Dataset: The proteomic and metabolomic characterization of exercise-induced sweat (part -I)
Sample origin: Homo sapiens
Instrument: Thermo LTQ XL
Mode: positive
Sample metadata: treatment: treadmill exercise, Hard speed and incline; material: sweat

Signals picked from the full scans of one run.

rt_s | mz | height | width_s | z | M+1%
206 | 138.048 | 3.9e5 | 8 | - | -
206 | 409.151 | 1.6e5 | 4 | - | -
206 | 87.091 | 1.4e5 | 3 | - | -
206 | 186.876 | 1.4e5 | 3 | - | -
208 | 109.063 | 1.7e5 | 8 | - | -
208 | 84.911 | 1.3e5 | 2 | - | -
215 | 186.875 | 1.3e5 | 1 | - | -
215 | 87.091 | 1.3e5 | 4 | - | -
217 | 205.097 | 1.5e6 | 8 | - | -
218 | 409.152 | 1.2e5 | 4 | - | -
218 | 206.101 | 2.2e5 | 7 | - | -
219 | 188.070 | 2.5e5 | 7 | - | -
221 | 123.097 | 1.4e5 | 4 | - | -
221 | 186.874 | 1.4e5 | 2 | - | -
221 | 124.100 | 5.4e6 | 8 | - | -
221 | 118.086 | 3.0e6 | 8 | - | -
221 | 77.091 | 4.6e5 | 8 | - | -
221 | 72.081 | 3.4e5 | 7 | - | -
222 | 176.113 | 1.4e5 | 8 | - | -
223 | 119.089 | 2.1e5 | 8 | - | -
224 | 70.065 | 1.6e5 | 9 | - | -
224 | 186.881 | 1.9e5 | 3 | - | -
225 | 121.081 | 2.3e5 | 8 | - | -
225 | 117.074 | 1.9e5 | 7 | - | -
226 | 122.084 | 8.0e6 | 8 | - | -
226 | 116.070 | 3.6e6 | 8 | - | -
227 | 75.075 | 1.9e5 | 9 | - | -
232 | 122.924 | 1.1e6 | 20 | - | -
233 | 79.990 | 2.7e7 | 30 | - | -
233 | 208.884 | 1.6e5 | 8 | - | -
233 | 124.922 | 1.6e5 | 18 | - | -
236 | 80.993 | 6.8e5 | 24 | - | -
237 | 186.865 | 1.4e5 | 1 | - | -
237 | 80.987 | 1.4e5 | 7 | - | -
238 | 81.988 | 2.2e6 | 29 | - | -
239 | 186.865 | 1.6e5 | 1 | - | -
239 | 292.845 | 1.6e5 | 10 | - | -
240 | 80.986 | 1.2e5 | 2 | - | -
241 | 290.847 | 5.0e5 | 20 | - | -
242 | 208.884 | 1.3e5 | 7 | - | -
244 | 206.886 | 6.5e5 | 23 | - | -
244 | 186.872 | 1.8e5 | 2 | - | -
252 | 233.079 | 1.9e5 | 2 | - | -
253 | 186.875 | 1.8e5 | 1 | - | -
255 | 182.081 | 5.7e5 | 14 | - | -
257 | 192.108 | 1.4e6 | 20 | - | -
257 | 186.876 | 1.3e5 | 1 | - | -
261 | 105.042 | 1.3e5 | 5 | - | -
262 | 124.087 | 1.3e5 | 1 | - | -
264 | 186.881 | 1.4e5 | 1 | - | -
265 | 233.078 | 1.8e5 | 2 | - | -
268 | 74.060 | 1.3e5 | 5 | - | -
268 | 88.075 | 2.4e5 | 11 | - | -
270 | 186.868 | 1.4e5 | 2 | - | -
272 | 174.938 | 1.4e5 | 2 | - | -
273 | 242.926 | 2.7e5 | 2 | - | -
274 | 216.923 | 1.5e5 | 1 | - | -
275 | 64.002 | 1.3e5 | 3 | - | -
275 | 498.900 | 6.7e5 | 16 | - | -
275 | 64.004 | 1.7e5 | 3 | - | -
275 | 64.007 | 2.4e5 | 4 | - | -
276 | 186.872 | 1.6e5 | 1 | - | -
276 | 81.988 | 1.3e5 | 1 | - | -
276 | 100.112 | 1.5e5 | 7 | - | -
277 | 363.929 | 2.1e5 | 4 | - | -
277 | 88.075 | 1.7e5 | 4 | - | -
277 | 64.016 | 1.0e8 | 20 | - | -
277 | 105.042 | 2.0e7 | 19 | - | -
277 | 226.951 | 1.4e7 | 19 | - | -
278 | 106.039 | 2.0e5 | 2 | - | -
278 | 106.045 | 9.2e5 | 16 | - | -
278 | 227.955 | 5.2e5 | 17 | - | -
278 | 159.967 | 3.3e5 | 12 | - | -
279 | 64.004 | 2.2e5 | 4 | - | -
279 | 186.877 | 1.9e5 | 2 | - | -
279 | 116.070 | 1.3e5 | 2 | - | -
279 | 199.991 | 2.0e5 | 10 | - | -
280 | 136.982 | 2.4e5 | 3 | - | -
280 | 363.929 | 2.4e5 | 6 | - | -
280 | 430.913 | 1.5e6 | 17 | - | -
280 | 78.031 | 2.0e5 | 6 | - | -
280 | 106.039 | 1.9e5 | 2 | - | -
280 | 88.076 | 1.7e5 | 3 | - | -
281 | 64.009 | 6.2e5 | 3 | - | -
281 | 228.956 | 2.1e5 | 16 | - | -
281 | 186.886 | 1.6e5 | 3 | - | -
282 | 65.019 | 2.3e6 | 20 | - | -
282 | 65.013 | 3.9e5 | 16 | - | -
282 | 295.942 | 2.3e5 | 12 | - | -
282 | 64.025 | 2.4e5 | 5 | - | -
283 | 90.976 | 8.3e6 | 18 | - | -
283 | 294.939 | 3.5e6 | 19 | - | -
283 | 362.926 | 3.0e6 | 18 | - | -
283 | 132.003 | 2.3e6 | 7 | - | -
283 | 64.009 | 3.9e5 | 3 | - | -
283 | 158.964 | 1.1e7 | 21 | - | -
283 | 64.021 | 6.9e5 | 5 | - | -
283 | 60.057 | 1.9e5 | 10 | - | -
284 | 64.024 | 1.9e5 | 1 | - | -
284 | 100.112 | 1.5e5 | 1 | - | -
